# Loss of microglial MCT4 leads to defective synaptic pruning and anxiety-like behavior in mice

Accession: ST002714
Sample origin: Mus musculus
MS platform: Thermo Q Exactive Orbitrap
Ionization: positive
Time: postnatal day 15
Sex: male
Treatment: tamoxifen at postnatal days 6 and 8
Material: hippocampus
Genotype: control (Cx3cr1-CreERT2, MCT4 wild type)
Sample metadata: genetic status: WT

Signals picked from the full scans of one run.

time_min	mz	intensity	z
0.85	106.023	2.6e5	-
0.85	113.035	2.5e5	-
0.85	174.992	1.6e5	-
0.85	202.029	1.4e5	-
0.85	130.526	1.2e5	-
0.85	114.009	1.1e5	-
0.85	215.016	1.0e5	-
0.85	245.077	9.0e4	-
0.85	193.002	8.9e4	-
0.85	275.980	7.6e4	-
0.85	94.515	7.6e4	-
0.85	262.062	7.1e4	-
0.85	248.149	6.4e4	-
0.85	315.943	6.1e4	-
0.85	189.958	5.2e4	-
0.85	129.052	5.0e4	-
0.85	99.081	4.4e4	-
0.85	268.104	2.0e5	-
0.85	183.085	1.4e5	-
0.85	349.118	1.2e5	-
0.85	140.522	5.2e4	-
0.86	115.964	1.7e5	-
0.87	154.942	4.8e4	-
0.87	170.982	3.5e4	-
0.87	98.509	1.1e5	-
0.87	107.518	7.7e4	-
0.87	91.505	3.4e4	-
0.88	115.964	1.6e5	-
0.88	102.037	9.0e4	-
0.88	234.539	6.6e4	-
0.88	213.983	5.0e4	-
0.88	132.048	4.5e4	-
0.88	242.525	3.4e4	-
0.88	227.201	3.4e4	-
0.89	126.987	1.5e5	-
0.89	107.529	5.4e4	-
0.89	225.132	3.6e4	-
0.90	170.033	5.7e4	-
0.90	196.009	5.5e4	-
0.90	100.024	3.7e4	-
0.91	154.059	1.9e5	-
0.91	147.044	9.6e4	-
0.91	172.953	6.4e4	-
0.91	94.547	4.0e4	-
0.91	136.076	4.2e5	1
0.91	119.049	1.1e5	-
0.91	137.096	3.0e4	-
0.92	212.053	7.5e4	-
0.92	83.063	7.2e4	-
0.93	165.055	3.2e5	-
0.93	123.044	2.1e5	-
0.93	159.113	4.5e4	-
0.93	190.071	9.3e4	-
0.93	287.980	8.1e4	-
0.93	177.980	4.1e4	-
0.94	117.982	3.8e4	-
0.94	189.018	1.0e5	-
0.94	172.026	7.0e4	-
0.94	287.087	6.2e4	-
0.94	124.039	6.0e4	-
0.94	355.983	5.5e4	-
0.95	200.526	6.3e5	2
0.95	152.057	2.2e5	-
0.95	284.099	2.1e5	-
0.95	359.017	1.8e5	-
0.95	89.505	1.3e5	-
0.95	400.044	1.2e5	-
0.95	182.977	7.5e4	-
0.95	144.957	6.3e4	-
0.95	221.015	5.5e4	-
0.95	94.065	5.3e4	-
0.95	180.012	5.3e4	-
0.95	343.045	4.7e4	-
0.95	199.528	4.6e4	-
0.95	112.520	4.3e4	-
0.95	115.979	4.1e4	-
0.95	192.540	5.8e5	-
0.95	307.044	2.5e5	-
0.95	241.155	2.2e5	-
0.95	174.535	1.5e5	-
0.95	181.032	1.2e5	-
0.95	369.013	1.2e5	-
0.95	133.050	9.6e4	-
0.95	273.018	9.4e4	-
0.95	257.046	6.7e4	-
0.95	252.991	5.5e4	-
0.95	130.978	5.1e4	-
0.95	198.008	4.2e4	-
0.95	97.065	3.7e4	-
0.95	155.071	3.4e4	-
0.96	90.009	2.4e5	-
0.96	193.041	6.6e4	-
0.96	191.520	5.6e4	-
0.96	240.012	5.4e4	-
0.96	141.965	3.2e4	-
0.96	213.979	7.2e4	-
0.96	113.007	6.0e4	-
0.97	84.081	7.1e4	-
0.97	255.006	5.6e4	-
0.97	161.970	3.8e4	-
0.97	100.030	3.4e4	-
0.98	322.077	3.2e5	1
0.98	73.065	1.5e5	-
0.98	344.059	1.2e5	-
0.98	391.284	3.3e4	-
0.98	176.038	1.8e5	-
0.98	113.968	1.1e5	-
0.98	209.015	8.4e4	-
0.98	87.100	8.1e4	-
0.98	83.038	5.8e4	-
0.98	114.055	5.6e4	-
0.98	128.019	4.6e4	-
0.98	172.153	4.3e4	-
0.98	151.938	4.0e4	-
0.98	143.959	3.6e4	-
0.99	110.016	1.7e5	-
0.99	98.995	5.3e4	-
0.99	100.014	4.8e4	-
0.99	339.861	3.9e4	-
0.99	232.027	3.6e4	-
0.99	150.996	3.5e4	-
1.00	194.118	3.6e5	1
1.00	154.984	1.7e5	-
1.00	185.042	6.0e4	-
1.00	197.985	5.0e4	-
1.00	174.999	4.7e4	-
1.00	355.876	4.5e4	-
1.00	125.096	4.3e4	-
1.00	227.201	3.7e4	-
1.00	90.009	2.8e5	-
1.00	153.066	1.5e5	-
1.00	182.962	4.5e4	-
1.00	428.028	4.5e4	-
1.00	123.117	3.9e4	-
1.00	137.096	3.9e4	-
1.00	122.097	3.6e4	-
1.00	285.894	2.8e4	-
1.01	173.079	1.8e5	-
1.01	119.001	1.2e5	-
1.01	139.999	3.0e4	-
1.02	72.937	2.4e5	-
1.02	110.016	2.0e5	-
1.02	175.048	1.9e5	-
1.02	182.977	8.6e4	-
1.02	229.155	7.5e4	-
1.02	151.097	6.4e4	-
1.02	112.520	5.4e4	-
1.02	217.106	3.9e4	-
1.02	139.112	3.6e4	-
1.02	94.521	3.6e4	-
1.02	102.013	2.9e5	-
1.02	154.985	1.5e5	-
1.02	121.966	7.7e4	-
1.02	236.957	7.6e4	-
1.02	73.532	5.9e4	-
1.02	199.181	5.1e4	-
1.02	124.087	4.4e4	-
1.02	275.960	4.1e4	-
1.02	170.961	3.9e4	-
1.02	143.981	3.9e4	-
1.03	85.065	7.1e4	-
1.03	111.024	6.9e4	-
1.03	173.118	3.1e4	-
1.03	172.019	6.8e4	-
1.03	233.150	6.7e4	-
1.03	120.966	5.4e4	-
1.03	237.955	4.5e4	-
1.03	331.915	4.5e4	-
1.03	159.962	4.3e4	-
1.03	365.069	3.1e4	-
1.04	153.998	1.9e5	-
1.04	117.960	1.3e5	-
1.04	77.999	6.0e5	-
1.04	218.139	1.4e5	-
1.04	262.165	7.8e4	-
1.04	82.019	5.8e4	-
1.04	142.978	5.5e4	-
1.04	187.127	4.8e4	-
1.04	277.965	4.1e4	-
1.04	129.959	3.8e4	-
1.04	161.970	3.6e4	-
1.04	157.029	3.5e4	-
1.05	68.993	3.5e5	-
1.05	102.037	1.4e5	-
1.05	100.112	4.3e4	-
1.05	254.949	3.8e4	-
1.05	227.128	3.4e4	-
1.05	197.154	2.7e4	-
1.06	110.017	1.9e5	-
1.06	182.978	9.3e4	-
1.06	213.983	9.2e4	-
1.06	162.059	6.8e4	-
1.06	70.514	6.8e4	-
1.06	131.011	4.2e4	-
1.06	560.079	4.1e4	-
1.06	100.039	3.2e4	-
1.06	177.980	3.0e4	-
1.07	101.509	3.9e4	-
1.07	183.986	8.2e4	-
1.08	98.509	1.4e5	-
1.08	141.965	2.8e4	-
1.09	89.002	4.5e4	-
1.09	155.071	3.9e4	-
1.11	154.985	1.7e5	-
1.11	113.960	1.3e5	-
1.11	131.979	3.3e4	-
1.11	182.979	9.5e4	-
1.11	129.091	4.2e4	-
1.11	87.055	2.7e4	-
1.12	180.160	3.7e4	-
1.12	110.016	1.9e5	-
1.12	200.526	8.5e4	-
1.12	269.284	4.5e4	-
1.12	119.026	4.0e4	-
1.12	172.153	3.8e4	-
1.12	144.066	3.6e4	-
1.12	72.009	3.4e4	-
1.12	355.983	3.3e4	-
1.13	305.098	2.4e5	-
1.13	327.080	1.1e5	-
1.13	192.540	8.7e4	-
1.13	104.532	5.7e4	-
1.13	253.008	4.4e4	-
1.13	126.537	3.8e4	-
1.13	123.041	2.7e5	-
1.13	79.520	1.0e5	-
1.13	163.491	1.0e5	-
1.13	145.000	6.5e4	-
1.13	339.860	4.7e4	-
1.13	131.980	3.9e4	-
1.13	140.952	3.6e4	-
1.13	241.216	3.4e4	-
1.13	141.965	3.3e4	-
1.13	183.138	3.0e4	-
1.14	194.118	4.4e5	1
1.14	82.022	2.6e5	-
1.14	153.139	1.5e5	-
1.14	133.975	8.3e4	-
1.14	179.991	5.6e4	-
1.14	103.054	5.4e4	-
1.14	126.956	5.3e4	-
1.14	164.067	5.1e4	-
1.14	94.521	4.7e4	-
1.14	191.935	4.4e4	-
1.14	122.097	4.0e4	-
1.14	121.101	3.7e4	-
1.14	110.023	1.6e5	-
1.14	103.037	8.2e4	-
1.15	68.993	4.2e5	-
1.15	182.977	9.8e4	-
1.15	83.517	9.2e4	-
1.16	196.017	5.5e5	-
1.16	104.030	4.8e5	-
1.16	148.019	4.5e5	-
1.16	138.496	3.4e5	-
1.16	209.946	2.5e5	-
1.16	171.035	2.4e5	-
1.16	312.943	2.3e5	-
1.16	130.509	2.2e5	-
1.16	110.017	1.9e5	-
1.16	154.985	1.4e5	-
1.16	261.917	9.1e4	-
1.16	339.904	8.6e4	-
1.16	164.930	7.8e4	-
1.16	252.944	7.6e4	-
1.16	127.050	7.1e4	-
1.16	125.038	6.0e4	-
1.16	112.520	5.8e4	-
1.16	130.492	5.2e4	-
1.16	326.920	5.0e4	-
1.16	117.982	5.0e4	-
1.16	173.117	3.6e4	-
1.16	227.128	3.5e4	-
1.16	199.015	3.4e4	-
1.16	150.996	4.9e4	-
1.16	106.992	3.7e4	-
1.16	417.847	3.3e4	-
1.16	151.938	3.0e4	-
1.17	77.999	6.2e5	-
1.17	92.522	3.2e5	-
1.17	198.001	1.4e5	-
1.17	162.998	1.1e5	-
1.17	220.891	5.8e4	-
1.17	70.065	4.2e4	-
1.17	367.150	2.0e5	-
1.17	199.030	1.9e5	-
1.17	188.458	7.6e4	-
1.17	119.037	6.7e4	-
1.17	154.967	6.0e4	-
1.17	182.996	4.8e4	-
1.17	118.065	4.7e4	-
1.17	120.966	4.2e4	-
1.17	116.524	3.9e4	-
1.17	168.010	3.7e4	-
1.18	113.036	6.5e4	-
1.18	111.538	4.3e4	-
1.18	123.049	2.1e5	-
1.18	130.534	1.4e5	-
1.18	217.105	8.7e4	-
1.18	174.999	8.0e4	-
1.18	231.084	7.7e4	-
1.18	180.471	6.3e4	-
1.18	82.019	6.0e4	-
1.18	201.991	5.6e4	-
1.18	94.547	5.3e4	-
1.18	245.945	5.1e4	-
1.18	100.112	5.0e4	-
1.18	219.988	4.5e4	-
1.18	181.015	4.4e4	-
1.18	197.993	4.4e4	-
1.18	200.985	4.3e4	-
1.18	182.962	4.2e4	-
1.18	181.084	4.1e4	-
1.18	120.015	4.1e4	-
1.18	155.070	3.1e4	-
1.19	255.944	1.1e5	-
1.19	112.021	6.4e4	-
1.19	145.036	6.2e4	-
1.19	608.089	3.1e4	-
1.20	154.984	1.8e5	-
1.20	247.943	1.3e5	-
1.20	126.990	1.2e5	-
1.20	283.263	1.0e5	-
1.20	288.922	8.5e4	-
1.20	323.888	6.5e4	-
1.20	159.006	6.1e4	-
1.20	135.992	5.2e4	-
1.20	193.989	5.2e4	-
1.20	277.965	5.1e4	-
1.20	195.138	5.0e4	-
1.20	189.980	3.6e4	-
1.20	212.001	3.4e4	-
1.20	171.993	5.0e5	-
1.20	82.022	2.4e5	-
1.20	154.996	1.7e5	-
1.20	355.876	6.9e4	-
1.20	368.154	4.2e4	-
1.20	391.284	4.1e4	-
1.20	249.970	3.7e4	-
1.21	190.993	5.9e4	-
1.21	97.040	3.6e4	-
1.21	100.039	2.7e4	-
1.21	83.063	1.0e5	-
1.21	139.998	3.7e4	-
1.21	167.982	3.7e4	-
1.21	97.534	3.6e4	-
1.22	68.993	3.7e5	-
1.22	113.960	1.3e5	-
1.22	154.486	8.4e4	-
1.22	110.026	5.0e4	-
1.22	197.020	4.4e4	-
1.22	179.991	4.4e4	-
1.22	138.991	3.4e4	-
1.22	167.090	1.9e5	-
1.22	101.509	4.6e4	-
1.22	211.132	3.4e4	-
1.23	237.955	4.0e4	-
1.23	213.979	3.1e4	-
1.23	127.972	2.7e4	-
1.23	139.497	3.1e4	-
1.24	111.541	2.8e5	-
1.24	141.051	4.6e4	-
1.24	189.477	4.4e4	-
1.24	121.101	3.7e4	-
1.24	103.034	2.8e4	-
1.25	90.977	3.2e5	-
1.25	185.024	1.4e5	-
1.25	85.076	1.2e5	-
1.25	91.524	1.1e5	-
1.25	117.066	5.9e4	-
1.25	77.001	4.6e4	-
1.25	72.045	3.9e4	-
1.25	91.528	3.6e4	-
1.25	89.002	3.3e4	-
1.25	164.136	3.1e4	-
1.25	87.055	2.7e4	-
1.25	183.986	8.8e4	-
1.25	296.971	4.6e4	-
1.25	164.067	4.0e4	-
1.25	241.216	3.9e4	-
1.25	168.010	3.9e4	-
1.25	139.112	2.9e4	-
1.25	129.959	2.9e4	-
1.26	151.984	3.6e4	-
1.27	87.092	3.9e4	-
1.27	138.991	2.7e4	-
1.27	172.153	4.5e4	-
1.27	191.935	4.2e4	-
1.27	229.975	3.4e4	-
1.28	110.016	1.8e5	-
1.28	113.960	1.2e5	-
1.28	101.984	7.5e4	-
1.28	112.520	4.8e4	-
1.28	225.016	3.7e4	-
1.28	127.112	3.4e4	-
1.28	275.960	3.4e4	-
1.28	158.036	3.1e4	-
1.29	106.029	4.5e4	-
1.29	82.019	4.3e4	-
1.29	181.084	3.2e4	-
